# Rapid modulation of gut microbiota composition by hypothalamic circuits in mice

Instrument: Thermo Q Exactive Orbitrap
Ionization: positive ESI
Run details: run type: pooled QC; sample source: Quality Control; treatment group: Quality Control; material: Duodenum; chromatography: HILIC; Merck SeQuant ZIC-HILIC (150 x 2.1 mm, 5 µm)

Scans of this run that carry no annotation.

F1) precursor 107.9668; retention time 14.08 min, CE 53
**Major, >50%** 62.9998,76.0720,84.9018

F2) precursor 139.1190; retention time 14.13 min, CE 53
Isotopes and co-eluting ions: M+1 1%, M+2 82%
**Major, >50%** 92.1103
**Moderate, 10-50%** 74.0867
**Minor, <10%** 68.0321,77.0275,84.0474,92.0039

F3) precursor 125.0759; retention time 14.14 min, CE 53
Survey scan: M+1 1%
**Major, >50%** 60.0569,78.0672
**Moderate, 10-50%** 84.0445,107.0661

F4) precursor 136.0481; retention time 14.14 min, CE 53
**Major, >50%** 119.0355
**Moderate, 10-50%** 67.0892,70.8812,91.0539

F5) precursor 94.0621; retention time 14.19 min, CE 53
**Major, >50%** 52.0185,74.9063,78.4492,94.0656

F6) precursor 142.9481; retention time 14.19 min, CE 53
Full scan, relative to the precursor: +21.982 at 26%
**Major, >50%** 61.0285,65.1807,72.0699,74.3363,74.3503,85.4596,89.1971,138.1579

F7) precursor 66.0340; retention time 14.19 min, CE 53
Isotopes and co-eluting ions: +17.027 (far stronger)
**Major, >50%** 66.0340
**Minor, <10%** 53.5126

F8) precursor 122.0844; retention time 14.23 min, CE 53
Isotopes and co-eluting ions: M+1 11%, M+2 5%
**Major, >50%** 75.0757
**Moderate, 10-50%** 122.0846
**Minor, <10%** 105.0700

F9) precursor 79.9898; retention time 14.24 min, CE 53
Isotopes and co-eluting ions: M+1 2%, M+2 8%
**Major, >50%** 50.7211,50.8487,58.0276,62.8716,69.5013

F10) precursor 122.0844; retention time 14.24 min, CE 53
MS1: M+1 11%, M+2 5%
**Major, >50%** 77.0913
**Moderate, 10-50%** 59.0679,92.0011
**Minor, <10%** 83.0606,106.0661

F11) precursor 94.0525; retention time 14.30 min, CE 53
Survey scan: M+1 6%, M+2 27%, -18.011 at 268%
**Major, >50%** 52.0187,52.7166,66.0338,72.8223

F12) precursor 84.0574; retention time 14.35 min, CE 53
**Major, >50%** 56.0498,63.8848

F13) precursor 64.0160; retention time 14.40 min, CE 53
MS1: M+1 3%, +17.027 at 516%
**Major, >50%** 55.9217,64.0183
**Moderate, 10-50%** 50.0860,52.9398,57.1587,60.4404

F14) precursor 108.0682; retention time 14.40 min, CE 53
**Major, >50%** 51.3297,53.6766,59.6863,70.3239,72.1654,73.8636,76.1495,94.6074

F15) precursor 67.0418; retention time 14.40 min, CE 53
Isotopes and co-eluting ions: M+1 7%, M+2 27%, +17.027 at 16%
**Major, >50%** 52.0735,54.4663

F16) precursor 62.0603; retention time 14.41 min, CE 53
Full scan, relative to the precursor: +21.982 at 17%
**Major, >50%** 62.0603
**Moderate, 10-50%** 51.1942,53.5821,55.3139,57.5256

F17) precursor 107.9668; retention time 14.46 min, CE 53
**Major, >50%** 62.9998,67.0417,92.0023

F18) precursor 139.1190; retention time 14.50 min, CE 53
**Major, >50%** 92.1104
**Minor, <10%** 62.9065,62.9986,92.0025

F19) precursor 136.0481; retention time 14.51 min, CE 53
**Major, >50%** 92.0243,119.0353
**Moderate, 10-50%** 91.0542,94.0401

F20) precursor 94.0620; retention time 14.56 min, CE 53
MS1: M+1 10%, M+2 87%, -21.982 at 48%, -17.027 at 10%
**Major, >50%** 52.0186,53.0264,66.0343,88.0280,92.0019,94.0654

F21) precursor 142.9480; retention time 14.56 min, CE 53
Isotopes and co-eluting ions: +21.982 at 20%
**Major, >50%** 61.0287,62.4949,71.6493

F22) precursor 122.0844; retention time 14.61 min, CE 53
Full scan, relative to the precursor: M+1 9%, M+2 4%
**Major, >50%** 75.0757
**Moderate, 10-50%** 122.0844
**Minor, <10%** 79.0543,92.0026,95.0487,105.0698

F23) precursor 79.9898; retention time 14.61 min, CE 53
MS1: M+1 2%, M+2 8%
**Major, >50%** 57.2628,61.2544,67.6885,70.8309,74.3137

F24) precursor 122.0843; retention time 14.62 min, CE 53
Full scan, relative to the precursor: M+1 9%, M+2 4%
**Major, >50%** 59.0681,77.0913
**Moderate, 10-50%** 56.9712,92.0034

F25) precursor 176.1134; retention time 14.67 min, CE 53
**Major, >50%** 129.1048
**Moderate, 10-50%** 111.0814
**Minor, <10%** 67.9476,85.9496,101.0700

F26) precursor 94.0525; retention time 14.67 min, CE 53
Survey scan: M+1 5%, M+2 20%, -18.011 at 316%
**Major, >50%** 52.0188,92.0035

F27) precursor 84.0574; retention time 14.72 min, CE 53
**Major, >50%** 56.0500,72.8934

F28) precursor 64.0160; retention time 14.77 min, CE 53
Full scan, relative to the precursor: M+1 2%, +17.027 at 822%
**Major, >50%** 57.6225,64.0183

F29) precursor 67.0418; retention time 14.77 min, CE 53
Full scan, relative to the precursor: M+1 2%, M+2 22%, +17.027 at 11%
**Major, >50%** 54.1695,58.7518,64.8923

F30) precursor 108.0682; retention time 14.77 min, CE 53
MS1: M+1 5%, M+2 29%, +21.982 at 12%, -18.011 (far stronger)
**Major, >50%** 62.9998,92.0021,104.0056
